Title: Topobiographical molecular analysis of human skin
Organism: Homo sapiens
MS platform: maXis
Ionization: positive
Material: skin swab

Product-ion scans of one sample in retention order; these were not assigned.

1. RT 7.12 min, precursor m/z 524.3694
133.0864(92)
146.0899(74)
163.1436(99)
177.1118(173)
188.1060(74)
195.1411(74)
227.1281(74)
243.1582(77)
246.1218(71)
305.7424(102)
331.2048(79)
341.2664(74)
372.2335(87)
414.7561(89)
417.2487(77)
472.8330(77)
482.2639(82)
504.8713(92)
512.8699(712)
513.3693(375)
513.8766(214)
515.3525(561)
515.8450(189)
516.3560(217)
521.3836(1000)
521.8865(814)
522.2228(102)
522.3867(347)

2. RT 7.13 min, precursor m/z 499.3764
124.0771(75)
133.0856(231)
134.0854(49)
144.0829(52)
177.1120(128)
221.1356(72)
255.2300(48)
271.2351(49)
305.2211(54)
377.2090(54)
385.2357(77)
392.7596(100)
395.2272(67)
421.1903(66)
439.2043(75)
479.3252(49)
481.3802(70)
482.3484(80)
482.8481(90)
490.8553(793)
491.3573(515)
491.8592(105)
492.3665(116)
493.3324(333)
493.5779(57)
493.8376(121)
497.3594(146)
499.3704(1000)

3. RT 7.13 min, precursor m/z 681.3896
93.8776(86)
135.0842(75)
143.1083(86)
150.0921(93)
157.1026(146)
198.1329(75)
241.1467(82)
243.1672(89)
284.2609(86)
287.2120(79)
293.9809(79)
295.2950(96)
323.2093(86)
327.2254(86)
333.2852(82)
337.1039(550)
338.0990(118)
365.1373(1000)
366.1353(243)
368.1400(79)
381.1015(79)
412.2913(86)
428.2229(96)
532.8232(86)
645.4307(79)
679.3710(79)
679.4478(100)
681.3843(396)

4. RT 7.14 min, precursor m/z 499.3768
109.0993(114)
124.0793(73)
154.0841(104)
177.1102(89)
181.1598(124)
188.1059(73)
219.1208(68)
237.2266(81)
243.2292(101)
250.1875(76)
255.2355(94)
276.1595(71)
330.7417(73)
384.7356(116)
392.7502(111)
421.1934(91)
457.3146(73)
482.3307(91)
482.3835(81)
483.3517(134)
490.8581(1000)
491.3568(342)
491.8581(225)
493.3370(306)
493.8332(203)
497.2795(76)
497.3598(276)
499.3708(785)

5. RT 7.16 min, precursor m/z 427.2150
117.0691(514)
119.0826(649)
129.1241(838)
142.9344(622)
154.0890(541)
164.0718(541)
166.0567(595)
172.1093(541)
189.1600(514)
209.1815(541)
245.2334(514)
257.2470(568)
259.1577(514)
274.1968(541)
279.2177(595)
281.1949(676)
295.2231(757)
300.7044(784)
315.1135(595)
315.2265(595)
324.3291(622)
336.3777(514)
341.2565(514)
347.3072(514)
352.3129(568)
407.3038(622)
409.3289(1000)
411.3589(892)

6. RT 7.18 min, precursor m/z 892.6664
123.1155(24)
175.0986(34)
177.1057(45)
178.1109(26)
205.2003(37)
215.1069(30)
221.1449(24)
266.1666(39)
280.1621(35)
285.2761(24)
291.2121(25)
309.2290(24)
311.3059(26)
345.1354(25)
409.1768(25)
443.3498(25)
455.3199(25)
537.2936(51)
549.2507(28)
549.3625(24)
615.4222(46)
666.4159(25)
740.3679(25)
875.6312(129)
876.6250(69)
877.6351(30)
890.5369(30)
892.6578(1000)

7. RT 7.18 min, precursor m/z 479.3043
105.0313(545)
113.1313(591)
144.0780(591)
175.0802(682)
177.1176(659)
188.1004(568)
192.1912(591)
211.0434(614)
221.1337(909)
225.0422(1000)
232.1305(727)
234.9191(523)
243.1478(591)
245.1587(545)
285.2707(545)
295.2265(636)
339.1989(545)
351.1605(682)
351.2090(568)
359.1948(523)
371.7309(523)
394.2121(545)
422.3524(545)
424.3647(523)
459.2275(523)
461.3008(523)
477.2190(750)
477.3224(864)

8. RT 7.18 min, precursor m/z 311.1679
91.0574(164)
95.0778(157)
105.0742(164)
106.0384(164)
108.0876(149)
112.1247(164)
118.0790(500)
125.0624(149)
127.1062(157)
135.0444(418)
136.1191(201)
146.0742(298)
147.1169(157)
161.0949(1000)
162.1004(306)
169.1480(157)
177.0574(172)
180.0819(254)
203.1036(291)
210.0883(164)
213.0413(216)
238.0932(172)
253.1177(179)
255.1002(283)
263.1582(157)
271.3103(209)
293.2891(336)
309.1451(507)

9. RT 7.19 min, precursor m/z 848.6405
89.0553(8)
109.0987(8)
133.0841(26)
161.0586(12)
177.1147(18)
197.2224(11)
221.1374(20)
267.1699(9)
285.2790(16)
309.1955(13)
312.2222(8)
317.9861(9)
319.9321(9)
329.3019(17)
353.2131(12)
353.2763(10)
371.2402(8)
435.2914(10)
485.3189(10)
496.3468(10)
511.3275(8)
593.4434(8)
807.9992(21)
831.6023(65)
832.6008(43)
833.6023(13)
846.5592(8)
848.6297(1000)

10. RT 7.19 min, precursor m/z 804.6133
117.0906(23)
131.0693(26)
133.0873(71)
177.1051(36)
212.1216(29)
250.1716(23)
259.1154(23)
293.1761(165)
294.1824(80)
311.1910(161)
312.1835(31)
329.2045(38)
365.1356(26)
415.2638(29)
423.1782(23)
479.3478(43)
547.3973(152)
548.4118(48)
565.4170(34)
591.3655(29)
611.4722(27)
787.5787(127)
788.5838(58)
789.5777(45)
790.5778(28)
801.5172(29)
802.4866(60)
804.6015(1000)

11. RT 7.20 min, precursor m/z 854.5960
139.9926(79)
141.0132(82)
154.0100(79)
154.9986(82)
193.9971(86)
196.0168(82)
238.9581(79)
259.1928(90)
267.1504(79)
271.0319(79)
305.1792(105)
306.1735(79)
314.2845(79)
315.0040(79)
315.1946(86)
349.1921(97)
385.1489(97)
472.9511(94)
562.3695(82)
577.3231(86)
603.4985(86)
808.9992(109)
810.2609(90)
817.5728(82)
850.6364(296)
851.6246(348)
852.5762(116)
854.5874(1000)

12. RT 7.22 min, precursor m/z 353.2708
98.9712(27)
112.9896(32)
116.9874(41)
117.0669(27)
125.1358(28)
131.0010(41)
132.1066(55)
141.0911(31)
153.0466(30)
189.0150(28)
199.0246(87)
200.0124(30)
217.0393(60)
219.0394(42)
222.1065(27)
237.0511(30)
253.2853(36)
273.2580(33)
291.2663(30)
311.1467(43)
313.1389(27)
314.3056(27)
336.1989(27)
350.2945(27)
351.2029(36)
351.2489(89)
351.3104(30)
353.2657(1000)

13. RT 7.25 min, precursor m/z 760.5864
97.0995(42)
117.0779(50)
133.0834(42)
159.1104(42)
172.9427(52)
195.0273(44)
208.1448(48)
221.1448(68)
229.1104(46)
236.2042(52)
247.2369(44)
253.1307(44)
261.1817(42)
337.1086(48)
372.2222(48)
399.1788(42)
467.3813(44)
469.2445(42)
476.2787(44)
491.7466(46)
499.3556(44)
517.3233(50)
519.3560(48)
627.6473(56)
645.4664(52)
743.5504(72)
744.5656(50)
760.5775(1000)

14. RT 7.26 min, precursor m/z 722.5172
144.9842(32)
149.0562(34)
197.1518(32)
213.1460(41)
225.1010(38)
249.1728(37)
285.2762(34)
291.2091(35)
305.0893(35)
307.2744(34)
309.1699(43)
326.1618(32)
351.2690(35)
358.9127(32)
365.2502(34)
383.3137(32)
395.2397(35)
399.1947(43)
406.3017(40)
437.3128(38)
539.4072(37)
702.5189(46)
718.5460(63)
719.5492(106)
719.7973(37)
720.5585(72)
721.0141(40)
722.5125(1000)

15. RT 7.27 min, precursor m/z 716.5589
109.1030(22)
135.0981(24)
141.1598(25)
177.1123(47)
182.1622(24)
189.0727(22)
197.2160(22)
201.1081(25)
219.0709(25)
262.1015(22)
266.1591(22)
285.2779(86)
286.2861(23)
309.1870(52)
329.3058(38)
337.1844(24)
353.2282(35)
359.2555(24)
406.3296(28)
418.2275(22)
503.2902(34)
679.4561(29)
681.8788(27)
699.5264(246)
700.5272(81)
714.4244(26)
714.4684(39)
716.5513(1000)

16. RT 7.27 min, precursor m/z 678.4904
112.1164(20)
177.1047(20)
178.1164(25)
196.0199(21)
215.9916(21)
229.1133(21)
253.1496(20)
283.2026(28)
290.1682(21)
297.2101(21)
337.1050(475)
338.1103(70)
343.1917(25)
345.2348(20)
363.2464(28)
365.1357(383)
365.2643(42)
366.1432(32)
366.2699(39)
468.4350(20)
481.2602(21)
622.8293(21)
657.5202(21)
658.5071(25)
674.5339(76)
675.5354(75)
676.5071(26)
678.4831(1000)

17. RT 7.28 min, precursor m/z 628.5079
124.0772(20)
133.0867(64)
141.1655(27)
177.1112(50)
219.1256(32)
221.1384(75)
237.1463(20)
241.2513(22)
265.1629(34)
267.1735(19)
285.2785(78)
286.2752(37)
309.1908(26)
321.7026(22)
327.2867(20)
329.3034(79)
330.3080(44)
338.1893(21)
353.2094(23)
369.3057(21)
371.2292(21)
415.2573(43)
416.2551(42)
419.2855(20)
611.4730(449)
612.4767(189)
613.4815(48)
628.4996(1000)

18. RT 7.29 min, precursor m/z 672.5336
76.9356(20)
117.0929(33)
133.0871(67)
147.0986(20)
163.0718(41)
177.1124(29)
178.1110(18)
191.1205(22)
195.1161(19)
197.2271(18)
203.0810(19)
221.1375(31)
266.1797(22)
285.2785(32)
311.2079(21)
325.9461(24)
329.3040(49)
353.2711(27)
365.1350(21)
366.1367(21)
433.3422(19)
459.2816(50)
611.4994(21)
620.3948(21)
655.4998(245)
656.4973(100)
657.5037(45)
672.5256(1000)

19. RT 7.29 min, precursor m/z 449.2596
151.0998(48)
203.1689(42)
233.1549(44)
348.3234(57)
350.3243(48)
369.1631(41)
369.2971(1000)
369.4344(42)
370.3014(415)
399.3295(53)
433.2075(55)

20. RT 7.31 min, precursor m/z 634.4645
89.0253(105)
109.0655(96)
109.0946(105)
110.9781(101)
135.0448(92)
141.1124(92)
153.0270(105)
219.2179(115)
239.0607(96)
253.0102(105)
267.1732(96)
295.1564(110)
304.2387(147)
329.2318(119)
345.1872(119)
347.2072(96)
371.7847(96)
403.2649(115)
419.7495(101)
550.3550(96)
574.4698(96)
575.3805(96)
599.3053(96)
609.4043(110)
610.8729(101)
631.4879(115)
632.4178(124)
634.4578(1000)

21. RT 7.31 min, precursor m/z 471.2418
91.0536(17)
95.0875(21)
119.0829(17)
121.1072(17)
133.0994(21)
141.1124(25)
142.9365(65)
177.0987(34)
210.1547(15)
217.1385(21)
233.0759(18)
248.8651(18)
255.2322(17)
257.2056(18)
263.1809(18)
277.2112(18)
297.2526(15)
311.1973(18)
349.7015(17)
362.1971(16)
362.3220(17)
367.2858(23)
391.3394(23)
422.3444(17)
427.2335(17)
439.3522(18)
452.3242(16)
471.2358(1000)

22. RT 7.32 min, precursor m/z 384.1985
206.0843(56)
228.0758(56)
234.0831(52)
251.0873(63)
252.0911(136)
272.0678(1000)
273.0696(102)
290.0817(55)
301.1440(51)
319.1577(83)
342.1645(62)

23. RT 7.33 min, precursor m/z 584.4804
133.0852(70)
134.0891(26)
161.1181(28)
177.1097(79)
221.1374(80)
265.1648(67)
285.2775(56)
286.2823(26)
309.1895(27)
329.3036(87)
371.2247(104)
372.2384(38)
479.3883(44)
523.4162(38)
567.4452(634)
568.4492(202)
569.4538(60)
584.4738(1000)

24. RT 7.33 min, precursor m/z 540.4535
133.0852(157)
177.1122(123)
221.1375(127)
265.1639(49)
285.2801(158)
327.2007(135)
329.3047(55)
523.4196(1000)
524.4238(318)
525.4265(49)
540.4462(772)

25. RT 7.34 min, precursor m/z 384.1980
96.0926(51)
98.9713(42)
103.0560(38)
107.0709(47)
120.9672(53)
129.9865(44)
141.0908(93)
142.0897(38)
145.1014(49)
154.0940(40)
154.9641(38)
189.1300(38)
205.0865(42)
229.0771(38)
251.0944(51)
272.0669(231)
273.0713(123)
282.0258(38)
296.1433(42)
301.1429(49)
317.1571(40)
319.1555(40)
343.2210(59)
348.2789(38)
354.1779(40)
365.3124(51)
373.1586(40)
384.1935(1000)

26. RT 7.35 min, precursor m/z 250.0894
103.0580(55)
105.0320(98)
106.0385(65)
121.0290(123)
126.0450(50)
128.0487(75)
129.0392(65)
135.1142(58)
139.0404(103)
140.0421(58)
149.1362(60)
151.0520(65)
152.0644(55)
166.0748(70)
176.0595(93)
179.0783(83)
182.1138(50)
201.0591(95)
203.0711(100)
204.0801(206)
204.1138(55)
205.0793(58)
206.1129(53)
231.2139(70)
232.0758(1000)
232.1086(68)
233.0766(135)
245.1026(55)

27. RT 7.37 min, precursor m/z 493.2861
133.0859(99)
177.1109(101)
195.1237(52)
221.1382(109)
283.1749(200)
285.2780(115)
329.3118(65)
391.3425(58)
413.3222(1000)
414.3247(233)
479.3929(867)
480.3953(190)

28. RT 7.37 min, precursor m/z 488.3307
111.0430(47)
113.1313(45)
125.0936(49)
130.9995(45)
133.0850(140)
134.0876(54)
147.1154(56)
156.0973(47)
157.0975(62)
174.0975(56)
175.1144(47)
195.1205(167)
212.1251(54)
217.1092(47)
223.1717(60)
225.1634(45)
231.0011(60)
245.9158(56)
253.1494(45)
331.2553(49)
347.3146(56)
391.3405(1000)
392.3455(371)
398.1898(52)
454.3234(49)
456.2921(54)
471.3342(84)
488.3259(67)

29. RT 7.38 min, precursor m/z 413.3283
143.1059(11)
163.0216(11)
180.8494(10)
185.1311(9)
195.1688(9)
197.1349(10)
213.1603(9)
229.1402(9)
231.2641(9)
241.1991(10)
260.0804(11)
268.1948(9)
273.2231(9)
284.2272(9)
295.2566(15)
296.2592(9)
305.2592(10)
355.1926(11)
367.3352(10)
380.3215(9)
394.3345(12)
395.3673(14)
396.3687(16)
397.2967(10)
397.3795(11)
410.3070(9)
411.2946(18)
413.3230(1000)

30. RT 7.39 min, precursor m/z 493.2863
105.0293(76)
109.1008(66)
119.0937(73)
121.0995(82)
132.9993(63)
161.1004(60)
183.1456(66)
189.0561(76)
201.0233(73)
217.8658(66)
229.1884(63)
265.2170(63)
283.2593(69)
285.2775(66)
290.2222(76)
295.2265(63)
329.2967(63)
353.3101(76)
393.3475(69)
395.0654(63)
413.3216(1000)
414.3243(260)
415.3286(133)
429.1591(66)
431.3781(66)
437.3414(73)
461.3691(103)
479.3956(224)

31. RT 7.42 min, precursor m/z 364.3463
91.0555(167)
102.9268(167)
105.0344(200)
106.0385(233)
107.0441(208)
121.1204(167)
133.0839(308)
151.0957(725)
151.1609(208)
161.0045(200)
163.0775(225)
183.1403(183)
195.0688(192)
210.9857(192)
227.0591(358)
239.1192(175)
243.0968(325)
243.1269(167)
255.0894(192)
282.1594(175)
293.1054(392)
295.1241(175)
322.2412(242)
323.1770(183)
330.7743(183)
347.3127(1000)
348.3218(175)
361.2782(200)

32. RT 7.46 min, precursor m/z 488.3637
97.1050(185)
111.0444(264)
121.1025(157)
129.0557(94)
135.1157(94)
140.1175(98)
155.0670(157)
173.0803(343)
210.1174(122)
217.1069(653)
220.2106(94)
237.2227(157)
238.2257(94)
281.2458(1000)
282.2489(307)
342.7167(94)
343.2832(445)
349.2334(94)
363.2881(94)
391.3712(94)
393.3425(102)
435.3098(181)
451.3577(106)
453.3190(795)
454.3223(307)
455.3207(118)
485.2878(126)
485.3460(240)

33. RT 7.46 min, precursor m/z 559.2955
105.0722(29)
117.0908(26)
141.1149(25)
142.9362(82)
145.1015(27)
155.1003(25)
159.1104(26)
195.0597(29)
213.1634(24)
221.0797(22)
221.1300(29)
228.1062(26)
237.0653(24)
293.2690(24)
325.2062(31)
327.2615(26)
335.2121(22)
367.2860(22)
368.2775(22)
395.3174(23)
411.3047(33)
455.3318(78)
476.3350(23)
479.3211(31)
515.2224(23)
557.2864(23)
557.3344(32)
559.2895(1000)

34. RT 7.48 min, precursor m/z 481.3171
96.0868(46)
109.0635(48)
133.0994(90)
141.1151(106)
149.0575(100)
165.1306(48)
172.0964(52)
175.1040(48)
177.1147(46)
181.0074(50)
209.9963(56)
223.0650(46)
225.0532(46)
237.1065(50)
237.2137(48)
243.2045(46)
287.2052(50)
297.2390(83)
299.2823(48)
308.8028(46)
352.1303(48)
425.3289(48)
441.2209(54)
447.2272(50)
463.3117(62)
478.3568(67)
479.3371(48)
481.3124(1000)

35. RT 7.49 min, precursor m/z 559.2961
135.1212(8)
142.9372(67)
149.1290(9)
151.0360(18)
171.1612(8)
212.9776(11)
215.0866(9)
221.2246(11)
231.2159(10)
237.2190(10)
263.2345(13)
281.2494(30)
303.2293(9)
307.2655(9)
309.2786(16)
310.2812(11)
347.2491(8)
391.2730(21)
435.3001(9)
439.3356(25)
455.3328(32)
456.3411(9)
479.3315(11)
525.4638(9)
543.4722(8)
556.3697(9)
557.3473(13)
559.2888(1000)

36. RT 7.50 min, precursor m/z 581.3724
110.8420(19)
191.1096(23)
205.1948(21)
211.0985(31)
222.1394(19)
238.2253(21)
253.0895(21)
267.1624(22)
291.2633(20)
295.1831(20)
309.2778(66)
322.1735(23)
323.1788(21)
329.1454(20)
409.2125(23)
419.1999(20)
457.3549(27)
501.3713(92)
501.4459(22)
502.3707(33)
503.3726(34)
522.3871(22)
524.2886(20)
524.7759(21)
539.0792(22)
542.3018(20)
571.4001(22)
581.3651(1000)

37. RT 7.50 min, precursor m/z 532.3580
119.0851(121)
212.1456(74)
215.0254(74)
218.1213(65)
222.1512(71)
239.1498(232)
240.1473(62)
255.1212(62)
266.2642(71)
269.2184(62)
277.0790(62)
281.0884(65)
285.2978(74)
302.1891(79)
309.2810(238)
337.2297(65)
354.3277(68)
435.3679(1000)
436.3730(250)
437.3781(103)
438.3777(91)
445.2782(68)
452.3937(362)
453.3939(150)
513.4617(71)
524.8578(74)
530.3481(109)
532.3533(121)

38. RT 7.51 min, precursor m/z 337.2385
88.0450(21)
111.0452(27)
133.0903(21)
149.0210(24)
152.9951(25)
165.0897(21)
200.0998(21)
209.0839(21)
215.1566(23)
217.1123(20)
226.9603(21)
227.0922(25)
245.2336(29)
261.1945(24)
274.7406(27)
275.2616(21)
279.0939(25)
282.1962(21)
295.2267(23)
303.2720(20)
304.1556(27)
319.1968(19)
321.2783(24)
325.2084(18)
335.1830(24)
335.2487(26)
337.2338(1000)

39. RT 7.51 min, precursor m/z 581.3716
118.9246(53)
136.1192(51)
137.1349(41)
141.0960(51)
190.0006(43)
192.1142(47)
210.1116(43)
217.1064(69)
237.0544(45)
251.1982(55)
283.2589(94)
295.1891(43)
295.2574(47)
309.2776(71)
310.2733(49)
313.2026(45)
326.2370(49)
395.3463(45)
411.3592(51)
457.3477(43)
481.3779(43)
496.4315(45)
501.3743(1000)
502.3784(358)
502.4527(45)
563.5299(45)
565.4484(55)
581.3663(815)

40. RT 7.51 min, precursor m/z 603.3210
142.9383(44)
148.1109(23)
151.0335(28)
176.0288(19)
193.0358(19)
195.0567(44)
211.1591(23)
227.0952(19)
241.1745(19)
256.1226(21)
265.1078(51)
291.0936(24)
335.1614(23)
345.2021(31)
365.1390(37)
385.2390(19)
391.2729(48)
463.3790(30)
479.3282(28)
483.3669(56)
484.3643(39)
499.3701(27)
500.3770(27)
523.3584(24)
585.1375(23)
589.4454(23)
601.8200(20)
603.3142(1000)

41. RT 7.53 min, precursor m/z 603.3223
131.0067(8)
142.9377(27)
151.0332(10)
195.0592(13)
221.0699(13)
237.0683(9)
239.0854(16)
265.1053(10)
265.1524(8)
303.2251(10)
307.1888(14)
309.1304(8)
313.2119(7)
321.2746(8)
325.2062(9)
347.2555(22)
391.2776(12)
439.3376(8)
479.3255(9)
480.3339(7)
483.3651(45)
484.3716(14)
499.3617(20)
500.3661(13)
523.3569(18)
563.4379(14)
600.6011(9)
603.3149(1000)

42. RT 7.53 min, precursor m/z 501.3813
89.9112(53)
121.1029(53)
135.0426(68)
139.1142(58)
149.0570(74)
151.1072(50)
169.0993(61)
197.1210(55)
203.1774(55)
225.1158(50)
227.1221(63)
227.1461(58)
233.1124(53)
248.1756(58)
265.2690(66)
275.1956(58)
336.7646(53)
343.8254(76)
400.3435(53)
406.3014(55)
411.7424(61)
457.3081(55)
467.4240(66)
469.3367(82)
470.3433(53)
499.3175(163)
499.3832(121)
501.3753(1000)

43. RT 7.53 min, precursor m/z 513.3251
97.0990(53)
107.0853(51)
119.0859(56)
123.1155(51)
175.0119(69)
177.0856(51)
203.1094(69)
257.2467(62)
265.2495(145)
283.1691(56)
293.7696(56)
299.2513(58)
309.2779(232)
310.2815(69)
320.1779(53)
353.2399(145)
354.2535(116)
371.2488(80)
381.2724(78)
455.3181(78)
456.3095(60)
472.3550(53)
493.3394(69)
504.2996(73)
510.2907(78)
511.3051(163)
511.3468(147)
513.3187(1000)

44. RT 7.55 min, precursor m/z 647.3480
141.1115(25)
142.9402(26)
151.0334(19)
177.1067(15)
195.0583(21)
219.0885(16)
237.0682(27)
239.0840(38)
243.1223(33)
265.0990(23)
287.1516(17)
325.2009(25)
337.1039(41)
338.1101(16)
347.2594(25)
365.1270(25)
374.2348(16)
411.2968(22)
479.3352(19)
483.3625(23)
523.3573(16)
527.3904(172)
528.3937(45)
543.3822(42)
564.4415(23)
568.3896(19)
626.4470(16)
647.3395(1000)

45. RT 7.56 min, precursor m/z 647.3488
112.0911(10)
142.9388(21)
151.0328(12)
173.1309(14)
195.0597(21)
221.0730(25)
239.0863(19)
243.1138(13)
265.1017(24)
281.0994(12)
283.1121(12)
287.1453(12)
327.1584(9)
331.1729(22)
337.1057(38)
348.2517(11)
435.3013(10)
483.3640(15)
527.3898(152)
528.3965(63)
529.4033(9)
543.3784(16)
544.3941(13)
567.3737(27)
568.3801(10)
629.4799(12)
645.6480(9)
647.3411(1000)

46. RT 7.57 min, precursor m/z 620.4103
95.0429(54)
112.0869(50)
125.0981(54)
130.0500(48)
133.0835(89)
141.1054(52)
141.1668(48)
144.0781(61)
147.1348(74)
177.0909(48)
187.1472(56)
206.1015(67)
220.0992(52)
222.0475(48)
233.0851(48)
313.2176(50)
322.1556(54)
327.2013(76)
331.2207(56)
339.1040(97)
367.2021(50)
523.4197(203)
524.4259(69)
540.4479(1000)
541.4485(316)
542.4523(74)
545.4011(277)
617.4319(54)

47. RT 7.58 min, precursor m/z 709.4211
127.0785(84)
183.1027(91)
229.1463(95)
243.1021(87)
284.2609(76)
308.8098(73)
309.1593(73)
313.1930(73)
313.3056(73)
332.2116(73)
335.1865(91)
337.1021(153)
349.2705(76)
364.2892(80)
365.1369(1000)
365.1876(95)
366.1382(407)
367.1398(113)
478.2549(95)
530.3934(95)
571.4240(109)
628.4984(258)
630.5118(84)
633.4563(105)
703.4953(84)
707.3342(320)
707.5053(102)
709.4106(593)

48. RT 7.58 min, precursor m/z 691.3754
237.0712(26)
238.0842(19)
239.0874(48)
241.1035(27)
244.1239(34)
265.1049(27)
309.1282(25)
337.1115(26)
347.2512(40)
357.3509(20)
365.0372(20)
365.1354(183)
366.1387(56)
453.1632(20)
527.3951(31)
571.4176(230)
572.4211(88)
573.4273(23)
589.4398(25)
590.4278(61)
591.4345(38)
611.4670(35)
612.4173(23)
612.4673(23)
687.4301(22)
689.4440(31)
689.4936(35)
691.3677(1000)

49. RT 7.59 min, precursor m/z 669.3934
131.0724(41)
155.1003(51)
203.0782(47)
221.1395(41)
283.2618(356)
284.2693(71)
288.1563(45)
293.2144(41)
299.2857(49)
325.1953(45)
325.2307(53)
338.1051(43)
387.2398(47)
472.2816(43)
491.9449(53)
545.3297(41)
547.4305(56)
585.4785(77)
587.8438(51)
589.4256(1000)
590.4286(306)
591.4409(69)
621.4355(47)
653.4780(68)
654.4941(88)
658.9462(51)
659.4606(51)
667.4856(92)

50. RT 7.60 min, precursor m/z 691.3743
127.0718(29)
155.0723(49)
239.0898(48)
261.0852(29)
281.1084(31)
281.2440(63)
309.1228(36)
337.1073(107)
344.2865(43)
365.1353(99)
389.0929(32)
391.2687(44)
433.2157(44)
497.3578(37)
527.3874(49)
528.3976(50)
571.4158(208)
572.4235(91)
573.4199(38)
587.4138(59)
590.4338(36)
603.3217(32)
611.4701(82)
612.4684(32)
657.4179(32)
689.3500(45)
689.5060(39)
691.3676(1000)

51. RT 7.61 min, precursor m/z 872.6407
89.0629(48)
95.0856(72)
105.0722(41)
123.1111(41)
133.0971(39)
134.0877(37)
135.0796(45)
163.1487(39)
175.0172(41)
177.0962(37)
253.0388(37)
253.0895(37)
265.1653(46)
309.1908(52)
309.2789(879)
310.2799(267)
311.2741(37)
353.2155(45)
368.0447(41)
372.2336(45)
451.3027(46)
485.3761(41)
530.3294(52)
846.4106(58)
855.6007(91)
856.6052(54)
869.4563(61)
872.6303(1000)
